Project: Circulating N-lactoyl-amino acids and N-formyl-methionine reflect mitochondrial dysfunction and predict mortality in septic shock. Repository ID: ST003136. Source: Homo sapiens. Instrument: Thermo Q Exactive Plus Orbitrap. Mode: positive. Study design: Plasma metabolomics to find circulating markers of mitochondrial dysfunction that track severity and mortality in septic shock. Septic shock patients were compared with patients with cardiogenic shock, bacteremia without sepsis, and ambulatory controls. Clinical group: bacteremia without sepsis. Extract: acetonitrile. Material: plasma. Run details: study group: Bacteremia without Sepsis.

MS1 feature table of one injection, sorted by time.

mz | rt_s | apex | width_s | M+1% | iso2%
176.037 | 239 | 3.3e5 | 7 | - | -
162.022 | 239 | 2.6e5 | 6 | - | -
576.125 | 239 | 2.5e5 | 7 | - | -
195.088 | 239 | 1.8e5 | 10 | - | -
102.037 | 239 | 1.4e5 | 13 | - | -
325.096 | 239 | 1.1e5 | 5 | - | -
281.149 | 240 | 6.8e5 | 6 | 16 | -
160.133 | 240 | 3.8e5 | 8 | - | -
250.038 | 240 | 3.5e5 | 5 | - | -
433.181 | 240 | 3.3e5 | 7 | - | -
339.107 | 240 | 3.2e5 | 8 | 15 | -
276.975 | 240 | 2.5e5 | 6 | - | -
357.117 | 240 | 2.4e5 | 8 | - | -
349.117 | 240 | 2.4e5 | 5 | - | -
771.231 | 240 | 2.2e5 | 5 | 29 | -
321.097 | 240 | 2.1e5 | 8 | - | -
263.154 | 240 | 1.6e5 | 7 | - | -
73.076 | 240 | 1.1e5 | 8 | - | -
357.213 | 240 | 1.0e5 | 5 | - | -
413.084 | 241 | 6.8e5 | 8 | 20 | -
300.090 | 241 | 3.1e5 | 6 | - | -
517.198 | 241 | 2.0e5 | 7 | - | -
225.123 | 241 | 1.2e5 | 6 | - | -
244.154 | 242 | 1.2e6 | 7 | 14 | -
466.301 | 242 | 7.3e5 | 6 | 19 | -
510.327 | 242 | 4.2e5 | 7 | 29 | -
428.301 | 242 | 3.6e5 | 6 | - | -
158.084 | 242 | 2.6e5 | 5 | - | -
471.256 | 242 | 2.6e5 | 6 | - | -
419.092 | 242 | 2.2e5 | 7 | - | -
459.083 | 242 | 2.1e5 | 6 | - | -
212.103 | 242 | 1.6e5 | 7 | - | -
641.190 | 242 | 1.6e5 | 5 | - | -
697.390 | 242 | 1.5e5 | 6 | - | -
469.207 | 242 | 1.0e5 | 5 | - | -
536.250 | 242 | 9.5e4 | 13 | - | -
462.196 | 244 | 1.2e6 | 5 | 23 | -
206.095 | 244 | 9.6e5 | 6 | - | -
492.143 | 244 | 9.0e5 | 6 | 21 | -
157.076 | 244 | 7.9e5 | 6 | - | -
196.108 | 244 | 6.8e5 | 7 | - | -
467.152 | 244 | 5.9e5 | 6 | - | -
143.073 | 244 | 5.3e5 | 6 | - | -
649.259 | 244 | 4.8e5 | 5 | - | -
524.132 | 244 | 4.3e5 | 5 | - | -
201.065 | 244 | 4.2e5 | 5 | - | -
251.127 | 244 | 4.2e5 | 5 | - | -
219.076 | 244 | 4.0e5 | 9 | - | -
362.084 | 244 | 3.6e5 | 5 | - | -
142.065 | 244 | 3.3e5 | 6 | - | -
221.092 | 244 | 3.2e5 | 5 | - | -
544.193 | 244 | 3.1e5 | 6 | - | -
176.128 | 244 | 1.8e5 | 5 | - | -
209.117 | 244 | 1.7e5 | 4 | - | -
314.150 | 244 | 1.7e5 | 27 | - | -
136.021 | 244 | 1.7e5 | 76 | - | -
269.138 | 244 | 1.4e5 | 4 | - | -
786.599 | 244 | 1.3e5 | 20 | - | -
358.113 | 244 | 1.2e5 | 7 | - | -
87.055 | 244 | 9.6e4 | 6 | - | -
170.060 | 245 | 1.1e6 | 7 | - | -
104.057 | 245 | 9.3e5 | 5 | - | -
249.061 | 245 | 9.1e5 | 7 | 14 | -
521.231 | 245 | 7.7e5 | 6 | 41 | -
244.118 | 245 | 6.6e5 | 9 | - | -
540.207 | 245 | 5.1e5 | 6 | - | -
117.057 | 245 | 4.7e5 | 8 | - | -
189.068 | 245 | 4.4e5 | 5 | - | -
115.054 | 245 | 3.8e5 | 7 | - | -
307.144 | 245 | 3.6e5 | 3 | - | -
93.069 | 245 | 3.2e5 | 6 | - | -
160.076 | 245 | 2.9e5 | 8 | - | -
515.282 | 245 | 2.4e5 | 12 | - | -
176.068 | 245 | 2.2e5 | 6 | - | -
759.285 | 245 | 1.9e5 | 9 | - | -
267.122 | 245 | 1.7e5 | 3 | - | -
552.127 | 245 | 1.7e5 | 10 | - | -
317.160 | 245 | 1.5e5 | 16 | - | -
505.182 | 245 | 1.3e5 | 6 | - | -
115.039 | 245 | 7.9e4 | 7 | - | -
318.051 | 246 | 8.9e5 | 6 | - | -
281.031 | 246 | 5.9e5 | 5 | - | -
126.012 | 246 | 5.0e5 | 5 | - | -
74.023 | 246 | 3.4e5 | 7 | - | -
194.118 | 246 | 2.9e5 | 65 | - | -
260.047 | 246 | 2.6e5 | 7 | - | -
79.054 | 246 | 2.5e5 | 5 | - | -
758.568 | 246 | 2.2e5 | 19 | 50 | -
304.211 | 246 | 2.0e5 | 7 | - | -
510.057 | 246 | 2.0e5 | 6 | - | -
410.134 | 246 | 2.0e5 | 9 | - | -
760.582 | 246 | 1.7e5 | 17 | - | -
651.346 | 246 | 1.6e5 | 6 | - | -
784.583 | 246 | 1.5e5 | 14 | - | -
84.056 | 246 | 1.5e5 | 5 | - | -
78.046 | 246 | 1.4e5 | 7 | - | -
658.377 | 246 | 1.3e5 | 7 | - | -
300.134 | 246 | 1.2e5 | 27 | - | -
207.112 | 247 | 9.1e5 | 8 | - | -
130.050 | 247 | 8.6e5 | 3 | 15 | 11
